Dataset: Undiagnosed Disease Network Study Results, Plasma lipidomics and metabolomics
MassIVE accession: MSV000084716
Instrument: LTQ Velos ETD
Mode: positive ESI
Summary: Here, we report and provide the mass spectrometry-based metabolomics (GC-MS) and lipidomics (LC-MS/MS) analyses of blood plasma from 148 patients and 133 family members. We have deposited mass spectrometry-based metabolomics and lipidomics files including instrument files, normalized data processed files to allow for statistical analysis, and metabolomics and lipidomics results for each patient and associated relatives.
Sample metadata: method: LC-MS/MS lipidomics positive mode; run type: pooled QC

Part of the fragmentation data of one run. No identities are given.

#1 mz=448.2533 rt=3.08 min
m/z, Relative intensity
97.0434, 16
99.1081, 18
109.0707, 13
111.0874, 9
113.0302, 12
115.0808, 17
123.1003, 15
141.1455, 9
157.0704, 13
169.0515, 27
187.0940, 8
318.3099, 29
371.1034, 15
385.3412, 8
413.2292, 36
429.4106, 10
430.3865, 37
431.2781, 100

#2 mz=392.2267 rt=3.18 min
m/z, Relative intensity
99.0840, 23
101.0088, 12
111.0789, 10
113.0442, 23
115.0913, 16
123.0528, 13
125.0609, 12
127.0607, 11
157.0568, 21
203.0985, 11
204.1318, 11
329.2357, 12
337.0247, 20
341.1718, 16
357.2142, 30
373.2511, 33
374.2935, 83
375.1911, 100

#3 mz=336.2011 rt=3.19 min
m/z, Relative intensity
97.0944, 15
99.1009, 7
115.0758, 9
131.1092, 9
159.0457, 6
206.2086, 11
222.1645, 19
247.2638, 7
248.2853, 11
276.1824, 14
277.1163, 65
278.2316, 18
285.3121, 10
290.2531, 14
300.2783, 11
301.2605, 11
318.2334, 100
319.1508, 45

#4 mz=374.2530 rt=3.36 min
m/z, Relative intensity
97.1254, 4
99.0988, 4
111.0618, 4
113.0350, 15
123.1070, 5
127.0556, 4
146.0982, 54
155.0329, 4
169.1332, 7
269.2412, 4
297.1497, 15
311.3514, 4
314.3093, 4
329.2588, 8
339.2236, 21
355.6845, 6
356.4341, 25
357.2223, 100

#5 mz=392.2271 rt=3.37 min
m/z, Relative intensity
97.1010, 21
99.0528, 26
111.1096, 10
113.0425, 27
115.0913, 11
123.1397, 12
127.0823, 9
130.9854, 10
141.1410, 12
149.0211, 9
157.1117, 24
262.1899, 9
329.2299, 14
356.4343, 12
357.2416, 32
373.3480, 21
374.3446, 62
375.2027, 100

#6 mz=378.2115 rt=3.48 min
m/z, Relative intensity
97.0617, 45
99.0816, 65
101.1131, 21
111.0849, 38
113.0898, 39
115.1515, 44
123.1255, 40
139.1387, 17
141.1511, 41
155.0655, 14
157.1641, 56
231.1903, 14
248.1807, 29
315.1215, 22
318.1843, 15
343.2569, 37
360.3306, 100
361.2492, 83

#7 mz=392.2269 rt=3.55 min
m/z, Relative intensity
97.1259, 19
99.0804, 32
109.1258, 15
111.1287, 15
113.1521, 30
115.0778, 18
123.0453, 18
125.1417, 11
149.1422, 10
157.0678, 34
171.1077, 10
329.2048, 16
332.3716, 10
341.2336, 10
357.2045, 46
373.3680, 22
374.2999, 70
375.1943, 100

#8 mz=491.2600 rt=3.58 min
m/z, Relative intensity
113.1310, 15
115.0804, 10
123.1441, 24
131.1247, 10
137.0765, 11
139.1183, 11
140.9404, 9
157.0226, 21
169.1434, 11
248.1771, 15
362.2710, 44
431.4954, 14
432.2834, 44
447.2824, 9
457.3043, 35
473.2852, 38
474.3500, 97
475.2276, 100

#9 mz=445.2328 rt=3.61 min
m/z, Relative intensity
123.0032, 8
253.1757, 14
271.2088, 92
313.1641, 8
341.1298, 9
357.1395, 6
381.4053, 12
385.3538, 7
387.3025, 8
389.2041, 7
399.3227, 31
409.2846, 17
410.1947, 8
426.5055, 18
427.3168, 100
428.3295, 41
429.1357, 86
436.7973, 22

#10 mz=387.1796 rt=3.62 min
m/z, Relative intensity
97.0584, 4
105.0873, 100
109.0297, 3
119.0608, 6
127.0662, 17
137.0778, 3
145.0283, 4
203.1383, 2
233.0768, 5
245.0302, 4
255.2098, 3
263.0797, 14
265.1126, 8
281.1046, 40
327.2574, 2
341.2136, 2
369.2130, 13
370.2773, 4

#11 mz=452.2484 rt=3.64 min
m/z, Relative intensity
97.0841, 13
99.0636, 24
113.1057, 21
115.0666, 13
123.1514, 16
157.0272, 17
322.2591, 12
363.3310, 11
364.3255, 9
392.3630, 19
394.2962, 8
406.3701, 12
416.4789, 15
417.2605, 10
433.3434, 41
434.3274, 100
435.3598, 51
443.8088, 16

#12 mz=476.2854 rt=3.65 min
m/z, Relative intensity
113.0886, 6
123.0461, 8
291.2106, 6
346.1896, 8
347.3128, 12
357.1808, 6
377.1875, 8
389.3736, 6
403.1845, 6
417.2217, 20
419.2530, 7
431.4579, 8
433.2659, 8
441.3243, 14
442.3616, 9
458.3482, 14
459.3229, 100
460.2156, 52

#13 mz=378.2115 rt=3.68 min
m/z, Relative intensity
95.1212, 13
99.0555, 78
101.0865, 25
113.0555, 31
115.1419, 68
123.1438, 30
137.1741, 12
139.0311, 16
141.1565, 39
142.1713, 12
157.1380, 50
248.2406, 45
315.1239, 16
318.2896, 31
343.3297, 35
359.4008, 18
360.3485, 91
361.2734, 100

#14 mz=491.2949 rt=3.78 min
m/z, Relative intensity
111.0537, 11
113.1083, 20
123.0635, 19
140.9878, 9
157.0473, 20
319.2154, 10
362.2087, 48
404.3247, 10
415.3058, 10
429.3778, 13
431.1161, 11
432.1997, 33
446.3558, 11
456.0553, 14
457.2258, 41
473.3870, 36
474.3606, 100
475.2229, 70

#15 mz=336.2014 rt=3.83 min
m/z, Relative intensity
97.1218, 10
101.1278, 9
113.1293, 9
115.1203, 14
123.1212, 12
131.1262, 5
159.1606, 5
218.2340, 10
222.2122, 11
224.1209, 7
248.2656, 7
276.1944, 13
278.2057, 13
290.3123, 7
300.2046, 11
301.2075, 10
318.2367, 100
319.1074, 59

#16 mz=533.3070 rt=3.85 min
m/z, Relative intensity
318.3359, 22
343.2796, 10
345.3096, 18
403.2854, 34
435.2136, 14
445.1284, 22
456.1258, 13
473.3450, 35
475.3716, 21
487.4293, 15
489.3329, 16
497.3370, 32
498.3674, 20
514.5547, 23
515.4012, 100
516.3802, 57
522.0587, 15
524.7792, 58

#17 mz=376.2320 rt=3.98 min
m/z, Relative intensity
99.0258, 37
101.0377, 6
109.1158, 6
111.0217, 6
113.1345, 10
115.1016, 6
123.0907, 9
141.0807, 5
157.0428, 58
169.0747, 9
246.2072, 8
299.2110, 9
313.2358, 6
316.3018, 6
331.2544, 7
341.0989, 32
358.3590, 28
359.1822, 100

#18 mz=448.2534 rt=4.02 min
m/z, Relative intensity
97.0948, 15
99.1281, 18
109.0589, 16
113.0411, 14
115.1298, 17
123.1119, 15
157.0477, 16
169.0530, 33
273.1852, 17
318.2084, 41
371.2876, 15
385.1873, 13
392.1714, 70
412.3297, 13
413.2613, 29
429.3295, 44
430.3060, 77
431.2120, 100

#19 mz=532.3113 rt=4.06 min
m/z, Relative intensity
318.2363, 10
329.2074, 10
343.2701, 10
375.2562, 8
403.2546, 23
435.2566, 8
445.2777, 10
456.3276, 8
473.2206, 26
474.7248, 8
475.3776, 21
489.3424, 15
497.3539, 20
498.2807, 23
514.4357, 16
515.3899, 100
516.3897, 40
524.8864, 41

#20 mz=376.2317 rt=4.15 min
m/z, Relative intensity
97.0650, 14
99.0709, 44
101.0392, 6
109.1188, 6
113.0445, 14
115.0423, 8
123.0773, 8
125.0846, 6
132.0916, 29
133.0980, 9
141.0318, 8
157.0265, 50
169.1645, 6
299.1246, 7
341.1441, 41
357.3348, 6
358.2551, 21
359.1707, 100

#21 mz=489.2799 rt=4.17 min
m/z, Relative intensity
244.2697, 34
245.3009, 44
359.2746, 13
391.0570, 7
401.2488, 16
412.3108, 7
427.3958, 8
429.2783, 24
431.2592, 10
443.4607, 9
445.3760, 11
453.2922, 13
454.3387, 17
470.3911, 15
471.4108, 100
472.3970, 59
478.0721, 7
480.8991, 42

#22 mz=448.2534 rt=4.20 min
m/z, Relative intensity
97.0538, 10
99.0691, 11
109.0247, 8
113.0208, 12
115.0283, 11
123.1217, 13
125.1582, 8
141.1595, 8
157.0116, 17
169.0795, 24
204.1017, 9
318.2032, 29
391.1604, 10
392.0982, 100
413.2667, 26
429.3080, 16
430.3570, 34
431.1904, 73

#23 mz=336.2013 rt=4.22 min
m/z, Relative intensity
97.1125, 15
99.0888, 13
101.0886, 9
113.1473, 8
115.1388, 11
123.0758, 14
181.1264, 11
222.1800, 11
248.2287, 11
276.1529, 18
278.2612, 12
285.2753, 8
290.1292, 13
294.1665, 7
300.1554, 16
301.1932, 14
318.2119, 100
319.2098, 41

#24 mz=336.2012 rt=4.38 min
m/z, Relative intensity
101.1244, 11
112.9997, 8
115.1540, 15
123.1102, 10
137.1192, 6
171.1612, 6
194.1862, 6
222.1528, 8
248.2684, 9
258.2723, 7
262.1402, 6
276.2158, 16
278.3349, 6
285.1786, 7
300.1428, 22
301.2232, 9
318.2881, 100
319.3121, 49

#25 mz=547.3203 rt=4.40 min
m/z, Relative intensity
227.2260, 7
359.2169, 9
417.2695, 49
449.0582, 12
459.3388, 21
473.3977, 9
485.4902, 6
487.2423, 27
489.2910, 18
501.3327, 9
503.3315, 15
511.3548, 11
512.2988, 21
515.3342, 14
528.5305, 29
529.4380, 100
530.3051, 58
538.6138, 7

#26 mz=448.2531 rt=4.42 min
m/z, Relative intensity
99.0556, 11
111.0768, 5
113.0172, 7
115.0606, 9
123.0678, 10
141.0824, 6
157.0830, 7
169.0976, 17
204.1971, 6
318.2440, 23
371.1925, 7
391.1437, 40
392.1471, 100
403.2775, 6
413.2569, 12
429.4001, 18
430.4546, 28
431.2915, 47

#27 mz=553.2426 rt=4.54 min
m/z, Relative intensity
237.1643, 4
251.1834, 4
307.2084, 3
309.1997, 6
323.2488, 4
365.2679, 5
381.2929, 4
423.2511, 11
463.3743, 4
465.3335, 6
479.3531, 3
493.3404, 9
495.2171, 100
507.3918, 4
517.4571, 4
534.6649, 9
535.3768, 22
536.3398, 3

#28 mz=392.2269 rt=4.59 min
m/z, Relative intensity
96.9552, 21
99.0409, 24
101.1240, 14
113.0428, 29
115.0942, 18
123.0683, 14
149.0261, 12
157.1138, 28
262.2470, 13
329.3246, 13
332.2113, 11
341.2598, 17
356.2687, 16
357.2337, 41
373.3488, 19
374.2720, 92
375.1678, 100
392.2248, 64

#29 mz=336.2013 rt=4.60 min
m/z, Relative intensity
97.1351, 9
101.0620, 6
115.1291, 10
123.1467, 8
124.1214, 7
194.1994, 7
208.1043, 9
222.2386, 13
248.2230, 10
275.0720, 7
276.2856, 14
278.2108, 8
290.3314, 7
300.1976, 19
301.2281, 11
317.3552, 14
318.2448, 100
319.2611, 39

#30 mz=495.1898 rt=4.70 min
m/z, Relative intensity
112.9995, 1
123.0411, 2
127.0153, 5
165.0310, 10
179.0466, 5
181.0258, 14
189.0307, 4
195.0414, 93
209.0570, 4
227.0458, 2
245.0935, 9
257.0563, 2
283.1091, 9
313.1194, 27
369.1819, 48
383.0653, 6
439.1276, 100
495.1893, 60

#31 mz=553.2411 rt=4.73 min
m/z, Relative intensity
237.1735, 12
251.2256, 12
309.1641, 29
323.2683, 12
351.2184, 13
395.4077, 13
421.4898, 12
423.2787, 36
439.3868, 12
463.4556, 16
465.3421, 18
479.1866, 16
493.3232, 34
495.2612, 100
507.3888, 12
517.4711, 14
534.4785, 22
535.3711, 84

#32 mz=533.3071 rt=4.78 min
m/z, Relative intensity
343.2740, 9
363.3019, 8
401.1206, 8
403.2852, 28
419.2625, 11
435.2325, 10
445.2719, 11
449.1783, 10
459.3119, 8
473.1913, 35
475.2618, 26
487.3414, 12
489.3430, 8
497.3768, 14
498.3449, 19
515.3225, 100
516.3878, 38
524.7871, 46

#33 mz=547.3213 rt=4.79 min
m/z, Relative intensity
165.1338, 5
333.3368, 6
373.2999, 7
417.2010, 28
449.2400, 8
459.3358, 13
470.3482, 7
486.5064, 6
487.4095, 18
489.4764, 15
501.4736, 7
503.4327, 7
511.4081, 11
512.3030, 20
528.5566, 27
529.4044, 100
530.3419, 46
538.6521, 15

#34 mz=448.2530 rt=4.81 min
m/z, Relative intensity
97.0460, 17
99.0278, 17
109.0465, 18
112.9841, 18
115.1353, 19
123.0979, 19
141.1138, 18
157.1098, 18
169.0577, 37
318.2064, 53
353.1801, 28
354.2021, 20
391.1331, 53
392.1613, 26
413.1866, 35
429.3468, 52
430.3486, 78
431.2249, 100

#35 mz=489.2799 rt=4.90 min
m/z, Relative intensity
97.0644, 58
99.0438, 35
109.1012, 38
113.0585, 38
123.0414, 51
123.0807, 47
137.0969, 32
165.0914, 35
209.0773, 39
211.0956, 35
265.8264, 32
269.1353, 41
283.1121, 33
295.1443, 34
377.1761, 41
429.2152, 32
438.4964, 32
471.3432, 100

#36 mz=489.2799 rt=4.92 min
m/z, Relative intensity
123.1243, 5
299.1866, 6
359.1689, 11
375.2842, 7
389.2046, 5
401.3195, 16
429.2768, 13
431.2873, 12
433.3334, 18
443.4107, 13
444.4590, 5
445.3327, 7
453.2963, 12
454.2744, 15
470.4866, 11
471.3885, 100
472.3181, 51
480.8455, 37

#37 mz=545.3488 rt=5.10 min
m/z, Relative intensity
341.2447, 12
393.0141, 16
394.2001, 17
415.1840, 18
449.2202, 19
450.1703, 35
457.1895, 16
468.4408, 16
469.3625, 13
485.3289, 27
486.4154, 13
487.3804, 30
509.3519, 16
510.3671, 22
526.4470, 17
527.3500, 100
528.2739, 59
545.3528, 92

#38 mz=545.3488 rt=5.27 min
m/z, Relative intensity
300.0186, 4
322.0247, 10
324.9832, 3
343.8194, 3
415.2697, 8
445.1649, 3
465.7146, 3
485.4156, 5
487.3787, 6
499.5832, 4
509.3652, 5
510.3693, 5
526.6353, 8
527.4224, 19
528.3105, 13
536.2014, 100
536.9077, 16
545.3459, 28

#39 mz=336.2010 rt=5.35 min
m/z, Relative intensity
95.1322, 6
97.0882, 8
111.1077, 8
113.1199, 7
115.1379, 5
123.1045, 9
164.1917, 6
189.2207, 6
222.2090, 7
248.2348, 7
276.1767, 12
278.2032, 9
290.3156, 6
292.1730, 6
300.1932, 7
301.2384, 5
318.1762, 100
319.2196, 38

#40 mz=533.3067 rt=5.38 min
m/z, Relative intensity
403.2285, 13
419.4845, 6
431.2739, 20
432.2690, 17
433.2879, 5
445.3838, 11
471.4914, 7
473.1773, 15
475.2675, 9
487.3140, 75
488.3454, 100
489.3448, 10
497.3878, 12
498.3682, 15
514.7071, 13
515.4343, 70
516.3336, 21
524.8067, 40

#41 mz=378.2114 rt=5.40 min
m/z, Relative intensity
95.1160, 13
99.0574, 70
113.1289, 35
115.0153, 45
137.1782, 20
141.1143, 47
157.0863, 49
248.0899, 36
262.2617, 13
290.2479, 17
311.2464, 20
315.1871, 14
318.2038, 15
320.2738, 14
343.3317, 22
359.3866, 40
360.2861, 100
361.2650, 82

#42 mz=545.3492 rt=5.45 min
m/z, Relative intensity
255.0703, 11
279.1632, 10
311.1063, 15
369.2614, 14
415.2786, 18
441.2229, 16
445.0313, 14
468.2040, 10
469.3568, 14
471.2783, 16
485.3142, 15
499.3748, 15
509.3909, 21
526.2696, 11
527.3905, 100
528.3677, 44
535.7341, 14
536.7765, 25

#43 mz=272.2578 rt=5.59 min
m/z, Relative intensity
100.0675, 100
104.0636, 7
254.2826, 97
255.1759, 38

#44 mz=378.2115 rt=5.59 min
m/z, Relative intensity
97.0668, 38
99.0465, 63
101.0470, 22
111.0781, 35
113.0879, 32
115.1029, 46
123.0760, 27
141.1643, 27
142.1009, 12
155.1729, 15
157.0956, 43
248.2428, 30
315.2230, 12
320.2081, 12
343.2364, 14
359.2884, 25
360.3222, 100
361.2319, 73

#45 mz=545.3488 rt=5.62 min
m/z, Relative intensity
272.3034, 100
273.2831, 95
357.2925, 3
399.3549, 4
415.2115, 4
431.2292, 3
444.7661, 5
445.5057, 3
482.5887, 3
485.3570, 4
487.3738, 8
501.4588, 4
509.4316, 4
510.4805, 8
526.8539, 9
527.5826, 22
528.4211, 15
535.9440, 4

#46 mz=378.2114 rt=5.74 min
m/z, Relative intensity
97.0970, 51
99.0431, 54
101.1248, 26
111.0864, 30
113.1206, 33
115.0563, 29
123.0972, 36
141.0852, 42
142.1528, 14
157.0424, 41
171.0991, 13
248.2656, 27
318.2784, 17
332.3199, 16
343.2027, 16
359.3161, 43
360.2952, 100
361.2771, 73

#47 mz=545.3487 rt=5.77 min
m/z, Relative intensity
267.0866, 11
273.2715, 22
308.9117, 11
341.1438, 22
415.2996, 19
444.4731, 21
445.3721, 11
446.3735, 13
457.0622, 16
469.3531, 11
471.2884, 13
485.2163, 38
486.9011, 23
509.5524, 18
510.3970, 26
526.7883, 44
527.4634, 100
528.3953, 61

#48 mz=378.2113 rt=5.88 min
m/z, Relative intensity
97.0464, 45
99.0311, 57
101.1266, 19
111.0767, 31
112.9704, 33
115.0704, 41
123.0932, 41
141.1503, 21
153.1676, 12
157.0320, 39
171.1550, 11
248.2007, 40
290.2009, 15
318.2853, 19
343.1992, 26
359.3133, 37
360.2623, 100
361.1752, 48

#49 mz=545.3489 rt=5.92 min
m/z, Relative intensity
269.1358, 8
357.0809, 10
363.3141, 9
385.3081, 7
403.3578, 8
415.2637, 21
431.3552, 12
457.3986, 13
468.4278, 9
485.3022, 20
487.2605, 31
499.4656, 14
509.3592, 19
510.2393, 22
512.3681, 7
526.3916, 44
527.4191, 100
528.3964, 40

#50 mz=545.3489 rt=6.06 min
m/z, Relative intensity
184.1526, 14
185.1366, 7
186.0810, 5
327.8230, 5
355.3440, 7
399.3692, 6
415.3288, 9
457.4167, 7
471.2492, 8
485.3349, 10
487.3000, 7
499.5852, 11
509.5942, 9
510.4851, 10
526.4328, 100
527.3512, 94
528.3831, 25
536.8063, 9

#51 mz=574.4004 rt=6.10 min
m/z, Relative intensity
169.1070, 4
255.1951, 5
383.2223, 4
443.3857, 5
472.5760, 5
481.0246, 100
481.8832, 13
487.3535, 5
497.4000, 5
514.2465, 6
515.3400, 4
538.4109, 5
539.2894, 25
555.6052, 11
556.4334, 22
557.3881, 51
565.2451, 7
574.3977, 24

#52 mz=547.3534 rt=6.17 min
m/z, Relative intensity
357.2434, 5
403.2610, 5
417.3130, 13
433.1635, 7
451.3808, 9
452.3517, 8
459.4502, 12
473.3788, 7
485.5301, 7
487.3061, 27
489.4609, 10
501.2619, 13
503.4698, 5
511.5024, 13
512.3388, 14
528.7029, 29
529.5012, 100
530.4489, 59

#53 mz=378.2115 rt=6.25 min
m/z, Relative intensity
97.1358, 42
99.0630, 59
101.1280, 19
111.1383, 37
113.0849, 48
115.0517, 36
123.1348, 37
141.0267, 31
157.0957, 28
171.1426, 15
248.1217, 44
318.1543, 20
336.3156, 18
342.3660, 19
343.0958, 16
359.4450, 43
360.3468, 100
361.2510, 61

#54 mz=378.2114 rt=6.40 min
m/z, Relative intensity
95.1002, 18
97.0813, 40
99.0404, 52
111.0629, 29
113.0054, 48
115.0941, 41
123.1126, 31
137.1234, 16
141.1743, 38
157.1496, 31
231.0564, 13
248.2569, 23
318.2386, 35
342.2544, 14
343.2816, 27
359.3198, 37
360.2965, 100
361.2288, 92

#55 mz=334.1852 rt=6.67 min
m/z, Relative intensity
101.0500, 42
109.0223, 13
111.1400, 15
113.0627, 33
115.1234, 18
125.1338, 12
141.0337, 15
149.1039, 19
157.1887, 22
167.1367, 28
169.2026, 21
171.1438, 17
204.1930, 11
215.1495, 21
274.2921, 14
299.1606, 30
316.2824, 84
317.1716, 100

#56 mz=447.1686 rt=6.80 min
m/z, Relative intensity
177.0426, 8
215.1666, 13
216.1515, 9
223.1311, 16
258.9962, 33
272.2220, 18
279.0823, 32
280.1371, 15
318.2617, 9
335.1218, 49
336.2120, 79
391.1435, 100
392.1274, 64
411.3815, 7
412.3531, 7
429.3775, 22
430.3372, 16
431.2234, 9

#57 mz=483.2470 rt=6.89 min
m/z, Relative intensity
104.1068, 40
105.1100, 1
146.9818, 23
184.0732, 100
185.0769, 4
258.1096, 2
299.2578, 3
337.2735, 12
359.2555, 2
405.2399, 1
439.2209, 3
464.3133, 12
465.3159, 2
483.2482, 98

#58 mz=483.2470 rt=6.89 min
m/z, Relative intensity
104.1283, 13
146.9846, 6
184.0886, 34
185.0751, 2
337.3265, 5
359.2838, 5
439.2856, 2
464.4100, 100
465.3926, 38
466.3247, 1

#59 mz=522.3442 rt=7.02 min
m/z, Relative intensity
184.0797, 18
185.1025, 8
186.1184, 5
392.4307, 1
457.4769, 3
458.4969, 4
461.2741, 5
467.4409, 3
468.4487, 4
485.4867, 6
486.5025, 8
502.4883, 3
503.4579, 24
504.4116, 100
505.3494, 2

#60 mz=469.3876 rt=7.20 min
m/z, Relative intensity
281.2047, 2
283.1859, 16
284.1898, 6
309.3615, 4
327.2609, 4
339.1821, 3
349.4083, 2
367.3762, 18
381.2930, 3
397.3436, 2
409.3345, 6
411.2303, 2
415.4410, 16
423.3602, 2
432.4320, 2
433.4296, 100
451.3706, 90
452.4063, 33

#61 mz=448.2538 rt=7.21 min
m/z, Relative intensity
99.0860, 13
109.0471, 11
123.1239, 12
141.1194, 26
169.0662, 14
289.2006, 11
290.2208, 17
318.3037, 17
385.2704, 11
402.3795, 16
403.3478, 19
411.3859, 43
412.3813, 36
413.2252, 25
429.3981, 76
430.4435, 100
431.2744, 57
439.8117, 15

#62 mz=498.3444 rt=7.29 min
m/z, Relative intensity
125.0714, 1
184.0526, 95
185.0797, 35
186.0940, 13
478.5409, 4
479.4118, 100
480.3976, 60
481.2928, 1

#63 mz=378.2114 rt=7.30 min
m/z, Relative intensity
97.0446, 25
99.0510, 44
101.0553, 16
111.1211, 18
113.0434, 19
115.0024, 29
123.0379, 20
156.9762, 33
191.1442, 13
195.1943, 15
248.2243, 13
315.2525, 15
342.2681, 14
343.2024, 14
359.3259, 25
360.2290, 100
361.1557, 68
378.2103, 66

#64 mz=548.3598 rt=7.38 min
m/z, Relative intensity
184.0937, 27
185.0938, 8
186.1500, 2
459.4501, 1
488.4092, 1
513.4221, 2
528.5468, 2
529.4810, 100
530.4335, 51
531.2828, 4

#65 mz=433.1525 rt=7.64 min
m/z, Relative intensity
147.1315, 1
159.0687, 2
187.1833, 2
193.0424, 1
215.1200, 10
223.0182, 7
227.0780, 1
241.1174, 1
244.9982, 10
271.2050, 9
279.1081, 28
321.0108, 28
326.8492, 1
335.1649, 67
377.0963, 100
414.3658, 1
415.2684, 6
416.2452, 2

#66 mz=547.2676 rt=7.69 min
m/z, Relative intensity
184.1465, 29
185.0688, 2
361.2904, 2
399.3895, 2
417.3329, 3
433.4363, 2
459.4672, 3
486.4819, 2
487.3632, 11
489.5087, 2
491.1620, 6
501.5725, 2
511.4903, 4
512.4700, 2
528.4725, 100
529.4648, 85
530.3805, 13
538.6721, 2

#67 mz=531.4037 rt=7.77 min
m/z, Relative intensity
104.1066, 37
105.1099, 12
106.1104, 1
184.0729, 100
185.0765, 32
186.0772, 18
258.1089, 1
347.3371, 1
348.3384, 2
512.3921, 6
513.3938, 9
531.3987, 16

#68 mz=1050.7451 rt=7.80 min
m/z, Relative intensity
104.1068, 58
105.1099, 2
124.9997, 2
184.0732, 100
185.0768, 3
258.1098, 3
339.2894, 1
346.3332, 1
504.3445, 9
505.3484, 2
511.3883, 9
512.3916, 2
522.3555, 50
523.3583, 10
529.3986, 50
530.4021, 9

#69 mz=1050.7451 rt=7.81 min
m/z, Relative intensity
504.4188, 15
511.4891, 14
522.4441, 100
523.4324, 2
528.6523, 7
529.4597, 98
536.4196, 7
543.5092, 8
625.5193, 36
631.5891, 2
632.5842, 36
991.8667, 2
1032.9191, 2

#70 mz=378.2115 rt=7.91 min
m/z, Relative intensity
95.1125, 15
97.0783, 31
99.0577, 56
101.0486, 23
111.1270, 19
113.1193, 28
115.1124, 26
123.0853, 36
131.1230, 15
141.1184, 23
157.0938, 36
195.1454, 20
248.1735, 28
289.2899, 17
318.1369, 26
359.2730, 24
360.2569, 100
361.2031, 84

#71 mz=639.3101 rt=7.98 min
m/z, Relative intensity
147.1163, 1
337.0229, 4
338.0271, 4
339.0284, 2
393.0860, 6
394.0888, 9
395.0912, 7
470.1187, 2
471.1247, 2
525.1804, 3
526.1827, 18
527.1857, 30
581.2427, 3
582.2452, 34
583.2483, 100
639.3107, 16

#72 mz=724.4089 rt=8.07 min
m/z, Relative intensity
336.9401, 12
577.5396, 12
579.4072, 10
593.5012, 11
594.4548, 22
637.4257, 10
649.4630, 15
663.4564, 32
664.5479, 21
665.4407, 24
666.5089, 21
678.5209, 11
679.5522, 10
689.5600, 32
705.4742, 32
706.5225, 100
707.6051, 56
715.9532, 22

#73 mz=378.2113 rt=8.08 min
m/z, Relative intensity
97.0869, 7
99.0632, 14
113.0805, 6
115.1234, 9
123.0846, 6
139.0594, 3
141.1401, 5
157.0416, 11
195.1772, 4
231.2482, 3
248.2286, 7
319.2599, 100
320.2906, 4
337.1778, 3
343.3340, 4
359.4427, 7
360.3311, 23
361.2223, 21

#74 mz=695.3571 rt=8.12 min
m/z, Relative intensity
183.8962, 68
307.2812, 32
435.2441, 23
437.3026, 29
451.2427, 25
465.2631, 27
495.3590, 21
505.4940, 25
507.4020, 31
565.4505, 29
591.4202, 24
619.3363, 29
621.4587, 29
635.4973, 52
637.3417, 36
677.5406, 100
678.5558, 42
686.7418, 24
